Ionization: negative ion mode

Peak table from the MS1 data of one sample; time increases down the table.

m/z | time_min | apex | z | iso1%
162.980 | 19.07 | 1.2e1 | - | -
206.976 | 19.08 | 1.1e1 | - | -
132.870 | 19.10 | 8.1e0 | - | -
103.920 | 19.11 | 1.0e1 | - | -
100.931 | 19.11 | 7.1e0 | - | -
178.981 | 19.13 | 8.7e0 | - | -
148.902 | 19.13 | 6.5e0 | - | -
100.925 | 19.14 | 6.1e0 | - | -
160.889 | 19.15 | 9.1e0 | - | -
180.902 | 19.16 | 5.1e0 | - | -
173.869 | 19.17 | 2.3e1 | - | -
101.943 | 19.17 | 6.1e0 | - | -
136.914 | 19.17 | 4.2e0 | - | -
262.861 | 19.18 | 1.7e1 | - | -
352.861 | 19.18 | 1.0e1 | - | -
118.990 | 19.18 | 7.1e0 | - | -
132.864 | 19.19 | 6.1e0 | - | -
146.896 | 19.20 | 6.4e0 | - | -
458.759 | 19.20 | 6.1e0 | - | -
137.009 | 19.20 | 5.3e1 | - | -
117.934 | 19.20 | 6.1e0 | - | -
165.906 | 19.20 | 5.1e0 | - | -
159.890 | 19.22 | 7.3e0 | - | -
174.879 | 19.23 | 1.1e1 | - | -
103.938 | 19.23 | 4.1e0 | - | -
116.926 | 19.25 | 1.9e1 | - | -
132.875 | 19.26 | 5.1e0 | - | -
146.890 | 19.26 | 5.1e0 | - | -
118.992 | 19.27 | 6.1e0 | - | -
103.921 | 19.28 | 1.3e1 | - | -
160.890 | 19.29 | 7.1e0 | - | -
152.904 | 19.29 | 6.1e0 | - | -
173.873 | 19.30 | 2.0e1 | - | -
115.921 | 19.31 | 5.1e0 | - | -
196.896 | 19.31 | 4.1e0 | - | -
334.806 | 19.32 | 5.1e0 | - | -
379.793 | 19.32 | 5.1e0 | - | -
183.015 | 19.33 | 1.4e1 | - | -
206.975 | 19.34 | 1.7e1 | - | -
136.908 | 19.36 | 5.1e0 | - | -
263.866 | 19.37 | 1.1e1 | - | -
146.936 | 19.38 | 1.6e1 | - | -
178.982 | 19.39 | 7.5e0 | - | -
146.895 | 19.41 | 9.1e0 | - | -
101.939 | 19.41 | 6.2e0 | - | -
262.863 | 19.42 | 1.1e1 | - | -
161.893 | 19.42 | 8.1e0 | - | -
118.989 | 19.42 | 9.1e0 | - | -
162.887 | 19.42 | 8.1e0 | - | -
164.892 | 19.43 | 7.8e0 | - | -
